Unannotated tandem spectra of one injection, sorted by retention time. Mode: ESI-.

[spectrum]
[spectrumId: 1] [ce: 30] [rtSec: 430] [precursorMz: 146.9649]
140.2980(999)
71.7702(910)
103.1325(858)

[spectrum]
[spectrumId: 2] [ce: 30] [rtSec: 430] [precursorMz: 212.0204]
148.1122(999)
146.0965(424)
141.0006(258)
92.0494(254)
136.0427(220)
156.0114(180)
134.0271(53)

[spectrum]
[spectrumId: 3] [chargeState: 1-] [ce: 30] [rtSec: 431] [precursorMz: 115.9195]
115.9195(999)
89.0134(397)
99.9247(293)
75.0428(74)

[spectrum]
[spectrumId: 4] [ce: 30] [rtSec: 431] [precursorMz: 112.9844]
74.0685(999)
81.9998(942)
75.9382(915)
88.9035(914)
72.0215(906)
106.9009(892)
103.9379(846)
80.9432(799)
92.0562(787)
87.8678(773)

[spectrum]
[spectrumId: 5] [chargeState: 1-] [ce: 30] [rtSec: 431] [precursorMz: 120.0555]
120.0555(999)
79.0288(63)
100.0422(54)

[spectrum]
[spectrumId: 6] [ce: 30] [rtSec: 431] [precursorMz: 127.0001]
76.2211(999)
78.0015(890)

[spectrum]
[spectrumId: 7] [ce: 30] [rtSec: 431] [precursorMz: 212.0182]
148.1122(999)
146.0965(458)
141.0004(309)
92.0493(277)
136.0427(217)
156.0118(209)
134.0269(62)

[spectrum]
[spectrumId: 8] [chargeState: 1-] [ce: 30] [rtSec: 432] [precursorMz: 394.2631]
213.4388(999)
213.4138(575)
329.4772(199)
107.7447(191)
202.9771(183)
386.5417(171)
259.5754(170)
82.9625(165)
96.2312(162)

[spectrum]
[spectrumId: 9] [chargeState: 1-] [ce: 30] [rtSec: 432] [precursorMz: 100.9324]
100.9324(999)
74.3527(10)
92.6157(10)

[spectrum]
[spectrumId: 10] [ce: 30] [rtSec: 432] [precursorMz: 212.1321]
148.1122(999)
146.0964(446)
92.0493(293)
141.0004(283)
136.0424(228)
156.0114(208)
134.0269(57)

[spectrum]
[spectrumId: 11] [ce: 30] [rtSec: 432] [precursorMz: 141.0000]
79.2663(999)
133.5918(921)

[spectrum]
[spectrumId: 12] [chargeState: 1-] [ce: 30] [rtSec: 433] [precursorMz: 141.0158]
141.0195(999)
135.3540(267)
90.0080(230)

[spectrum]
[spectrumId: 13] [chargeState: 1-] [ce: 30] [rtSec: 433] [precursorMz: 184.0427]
184.0428(999)
166.0319(137)
76.9689(59)
94.9793(34)
182.0275(15)
157.0514(15)

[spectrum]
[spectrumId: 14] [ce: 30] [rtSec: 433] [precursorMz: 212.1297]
148.1122(999)
146.0964(450)
92.0493(285)
141.0004(251)
136.0428(209)
156.0116(186)

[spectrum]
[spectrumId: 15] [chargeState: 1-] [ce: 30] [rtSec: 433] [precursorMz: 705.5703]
645.5349(999)
627.5225(738)
142.1823(86)
566.5496(82)
159.9265(75)
629.6392(75)

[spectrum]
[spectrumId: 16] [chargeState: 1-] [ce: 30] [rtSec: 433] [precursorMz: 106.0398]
106.0399(999)
90.0945(28)

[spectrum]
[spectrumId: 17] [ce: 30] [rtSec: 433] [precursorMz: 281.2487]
281.2485(999)
281.2216(26)
281.1062(14)
281.1771(12)

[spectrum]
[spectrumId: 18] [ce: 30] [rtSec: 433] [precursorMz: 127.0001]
76.0887(999)
110.1261(819)
79.8816(717)
85.1214(716)
79.9238(693)
110.1171(687)
87.9094(653)

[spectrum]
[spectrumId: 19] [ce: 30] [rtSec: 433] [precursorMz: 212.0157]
148.1121(999)
146.0965(460)
92.0493(283)
141.0005(263)
136.0426(229)
156.0114(205)
134.0269(53)

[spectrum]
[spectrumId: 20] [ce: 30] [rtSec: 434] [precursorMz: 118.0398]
118.0396(999)
91.0287(334)
100.9246(104)

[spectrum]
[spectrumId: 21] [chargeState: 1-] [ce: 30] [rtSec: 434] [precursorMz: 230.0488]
220.6657(999)
109.1368(655)
150.3270(609)
186.4808(581)
109.8100(563)

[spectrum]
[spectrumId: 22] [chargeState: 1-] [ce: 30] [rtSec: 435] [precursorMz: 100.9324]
100.9324(999)
89.8976(11)
89.0457(11)

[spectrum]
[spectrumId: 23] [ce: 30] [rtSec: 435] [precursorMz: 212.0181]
148.1122(999)
146.0965(468)
141.0006(331)
92.0493(306)
136.0428(246)
156.0115(239)
134.0273(60)

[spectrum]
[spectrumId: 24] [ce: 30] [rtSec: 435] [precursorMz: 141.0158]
141.0188(999)
103.4581(711)
80.2340(628)

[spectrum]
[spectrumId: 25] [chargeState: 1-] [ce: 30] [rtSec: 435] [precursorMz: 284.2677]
284.2677(999)
201.5076(12)
85.1827(12)
131.6147(11)
164.1516(9)
163.8335(9)

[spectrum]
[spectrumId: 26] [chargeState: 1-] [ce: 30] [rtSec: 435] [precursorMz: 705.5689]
645.5329(999)
627.5208(543)
518.8610(78)
470.1034(72)
234.9898(69)

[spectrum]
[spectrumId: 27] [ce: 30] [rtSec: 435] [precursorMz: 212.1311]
148.1122(999)
146.0965(487)
141.0005(320)
92.0493(312)
136.0427(236)
156.0113(204)

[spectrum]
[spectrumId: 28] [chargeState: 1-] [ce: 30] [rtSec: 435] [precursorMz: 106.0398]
106.0399(999)
75.7633(30)

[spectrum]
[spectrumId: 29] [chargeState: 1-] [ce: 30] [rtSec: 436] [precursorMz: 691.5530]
645.5299(999)
95.1320(275)
213.8162(238)
90.9916(210)

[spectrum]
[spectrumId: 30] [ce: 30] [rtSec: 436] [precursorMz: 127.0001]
126.9042(999)

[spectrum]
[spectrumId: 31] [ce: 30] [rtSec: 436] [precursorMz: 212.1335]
148.1122(999)
146.0965(432)
141.0004(330)
92.0493(274)
136.0425(236)
156.0116(225)
134.0271(70)
212.1373(65)

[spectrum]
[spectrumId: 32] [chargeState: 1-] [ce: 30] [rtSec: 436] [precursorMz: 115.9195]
115.9195(999)
89.0132(725)
74.4590(144)
104.5483(105)

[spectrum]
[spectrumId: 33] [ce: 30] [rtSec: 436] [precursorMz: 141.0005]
106.8200(999)
99.0049(935)
72.4235(921)
121.5700(915)

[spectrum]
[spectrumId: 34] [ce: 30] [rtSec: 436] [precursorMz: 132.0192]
77.0132(999)
91.0288(365)
90.0091(155)

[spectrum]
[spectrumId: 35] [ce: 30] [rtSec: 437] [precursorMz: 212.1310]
148.1121(999)
146.0965(455)
141.0005(299)
92.0493(262)
136.0426(197)
156.0116(191)
134.0268(49)

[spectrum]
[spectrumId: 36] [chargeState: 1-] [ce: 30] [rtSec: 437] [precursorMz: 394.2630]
344.4876(999)
332.4045(979)
78.9397(933)
113.1612(895)
259.3690(841)

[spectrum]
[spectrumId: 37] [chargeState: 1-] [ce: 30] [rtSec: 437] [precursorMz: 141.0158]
141.0193(999)
70.9523(503)
73.9938(503)
70.6450(458)

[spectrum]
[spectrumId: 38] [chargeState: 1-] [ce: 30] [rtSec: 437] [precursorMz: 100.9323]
100.9324(999)
99.9246(751)
100.9113(11)

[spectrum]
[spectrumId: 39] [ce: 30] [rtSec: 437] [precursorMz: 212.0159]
148.1122(999)
146.0966(416)
92.0493(285)
141.0006(270)
156.0116(211)
136.0426(207)
212.0122(64)

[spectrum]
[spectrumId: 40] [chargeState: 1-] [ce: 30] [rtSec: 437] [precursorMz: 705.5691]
645.5319(999)
627.5198(753)
166.8246(92)
122.9826(64)
74.8984(61)

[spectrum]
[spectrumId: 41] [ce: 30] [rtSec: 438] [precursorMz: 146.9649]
111.1150(999)
123.8577(927)
83.4440(926)
141.5777(867)
120.6370(841)

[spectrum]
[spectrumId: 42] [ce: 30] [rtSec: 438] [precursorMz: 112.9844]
77.5471(999)
93.8898(846)

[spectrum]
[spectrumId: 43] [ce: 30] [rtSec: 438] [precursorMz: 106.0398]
106.0399(999)
88.0536(27)

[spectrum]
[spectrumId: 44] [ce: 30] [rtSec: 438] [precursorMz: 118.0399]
118.0402(999)
91.0287(619)
100.9246(191)
77.0532(90)

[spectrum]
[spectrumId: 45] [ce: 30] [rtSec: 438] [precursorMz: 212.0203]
148.1122(999)
146.0966(448)
141.0006(299)
92.0493(298)
136.0426(256)
156.0115(200)
134.0268(54)

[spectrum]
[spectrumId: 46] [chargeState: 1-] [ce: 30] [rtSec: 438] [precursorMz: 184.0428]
184.0427(999)
166.0319(156)
76.9686(54)
94.9791(16)
157.0512(15)
182.0277(14)
92.8745(13)
146.8919(10)

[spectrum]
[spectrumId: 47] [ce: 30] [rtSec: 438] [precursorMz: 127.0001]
76.1041(999)
75.9597(922)
101.9466(918)
105.9712(905)
108.9747(871)
71.0728(823)
120.0715(796)
74.9205(785)
115.1254(757)
72.0629(728)

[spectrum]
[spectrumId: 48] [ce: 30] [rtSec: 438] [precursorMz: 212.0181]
148.1122(999)
146.0966(459)
141.0004(341)
92.0493(302)
136.0426(236)
156.0115(232)

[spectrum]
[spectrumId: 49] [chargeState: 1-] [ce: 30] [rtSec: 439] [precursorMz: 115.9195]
115.9196(999)
89.0133(575)
99.9248(131)

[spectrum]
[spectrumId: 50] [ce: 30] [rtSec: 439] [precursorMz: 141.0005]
114.0085(999)
110.1498(986)
132.0813(957)
135.1428(933)
116.8756(905)
109.0006(861)
110.9167(845)
108.9682(797)
76.9124(777)
129.0738(758)

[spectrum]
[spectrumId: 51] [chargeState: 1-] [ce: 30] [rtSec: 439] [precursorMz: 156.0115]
156.0115(999)
92.0494(435)
78.9718(19)
79.9796(15)
129.0450(13)
117.9412(13)
80.0811(12)
79.8948(12)

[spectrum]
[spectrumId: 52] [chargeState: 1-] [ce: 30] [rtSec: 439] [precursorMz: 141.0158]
141.0193(999)
138.1146(235)
114.0087(235)
129.0786(231)

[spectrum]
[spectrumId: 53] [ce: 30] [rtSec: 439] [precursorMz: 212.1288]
148.1121(999)
146.0965(464)
141.0004(319)
92.0493(305)
136.0428(249)
156.0116(208)
134.0268(64)

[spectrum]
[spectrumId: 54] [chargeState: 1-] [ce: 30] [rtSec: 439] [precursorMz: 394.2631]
293.7657(999)
180.8086(892)
292.9530(877)

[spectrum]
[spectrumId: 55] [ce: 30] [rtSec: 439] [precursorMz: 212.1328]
148.1122(999)
146.0965(435)
141.0003(299)
92.0492(238)
156.0116(220)
136.0426(191)

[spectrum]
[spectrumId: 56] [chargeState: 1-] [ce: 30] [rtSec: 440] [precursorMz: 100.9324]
100.9323(999)
99.9246(677)

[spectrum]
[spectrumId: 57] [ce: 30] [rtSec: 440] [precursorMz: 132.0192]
77.0133(999)
91.0289(532)

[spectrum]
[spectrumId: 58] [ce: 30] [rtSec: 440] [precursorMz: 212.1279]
148.1121(999)
146.0965(438)
92.0493(306)
141.0004(295)
136.0425(222)
156.0112(217)

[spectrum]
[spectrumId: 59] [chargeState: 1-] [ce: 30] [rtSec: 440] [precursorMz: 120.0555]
120.0556(999)
93.3832(58)
99.4776(54)

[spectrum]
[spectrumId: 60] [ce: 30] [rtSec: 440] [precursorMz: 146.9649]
84.9587(999)
99.0395(946)
103.1033(869)
79.0700(833)
135.8409(827)
111.9282(792)
128.0471(778)
102.9694(775)
126.8483(708)
88.0688(706)

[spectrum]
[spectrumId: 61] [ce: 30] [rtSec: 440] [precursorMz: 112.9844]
108.4280(999)
109.2169(842)
72.4586(812)
100.6782(784)

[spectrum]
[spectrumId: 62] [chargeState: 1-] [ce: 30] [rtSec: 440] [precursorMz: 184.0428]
184.0428(999)
166.0318(161)
76.9687(61)
94.9792(24)
157.0516(18)

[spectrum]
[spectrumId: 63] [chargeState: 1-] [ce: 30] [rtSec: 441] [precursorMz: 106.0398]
106.0399(999)
98.0204(33)
87.6516(29)

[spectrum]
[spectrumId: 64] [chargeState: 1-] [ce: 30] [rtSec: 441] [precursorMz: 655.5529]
219.2683(999)
348.3589(517)
149.5877(513)
110.8554(494)
112.7658(436)

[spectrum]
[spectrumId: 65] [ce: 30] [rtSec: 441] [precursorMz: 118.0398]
118.0400(999)
91.0291(600)
100.9246(232)

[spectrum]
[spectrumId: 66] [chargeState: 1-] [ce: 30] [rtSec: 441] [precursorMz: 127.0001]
109.4559(999)
88.9703(843)

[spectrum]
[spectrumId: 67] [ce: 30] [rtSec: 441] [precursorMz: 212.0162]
148.1122(999)
146.0966(416)
141.0003(333)
92.0493(294)
156.0113(197)
136.0424(193)
134.0267(55)

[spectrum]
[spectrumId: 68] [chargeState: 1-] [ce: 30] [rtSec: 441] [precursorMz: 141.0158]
141.0182(999)
112.8454(799)
97.0358(772)

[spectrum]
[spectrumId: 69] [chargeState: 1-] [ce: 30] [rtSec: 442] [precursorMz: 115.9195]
115.9195(999)
89.0132(466)
99.9248(128)
94.1073(60)

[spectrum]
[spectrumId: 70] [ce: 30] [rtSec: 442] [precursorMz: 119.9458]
92.8908(999)
97.0410(825)

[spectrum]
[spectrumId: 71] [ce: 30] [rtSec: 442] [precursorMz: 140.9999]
110.9483(999)
111.0810(990)

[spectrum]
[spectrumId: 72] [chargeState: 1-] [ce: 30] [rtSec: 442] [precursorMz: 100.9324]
100.9323(999)
99.9246(688)
100.9524(7)
101.0600(6)

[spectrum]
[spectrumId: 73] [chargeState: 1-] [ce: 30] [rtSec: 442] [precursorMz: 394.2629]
352.1468(999)
127.0653(950)
135.1802(869)
168.0225(778)

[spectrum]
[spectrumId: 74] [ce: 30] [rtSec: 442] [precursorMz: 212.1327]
148.1122(999)
146.0966(425)
141.0005(333)
92.0493(287)
136.0427(205)
156.0115(205)

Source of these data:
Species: Homo sapiens
Mass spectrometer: Thermo Q Exactive HF hybrid Orbitrap
Preparation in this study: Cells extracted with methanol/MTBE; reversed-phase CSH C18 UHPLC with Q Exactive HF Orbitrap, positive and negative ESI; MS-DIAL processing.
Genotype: HADHA mutant
Material: iPSC-derived cardiomyocytes
Mass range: lowmz
Treatment: fatty acid supplementation
Time: 6 days
Method: reversed phase C18, negative mode
Study: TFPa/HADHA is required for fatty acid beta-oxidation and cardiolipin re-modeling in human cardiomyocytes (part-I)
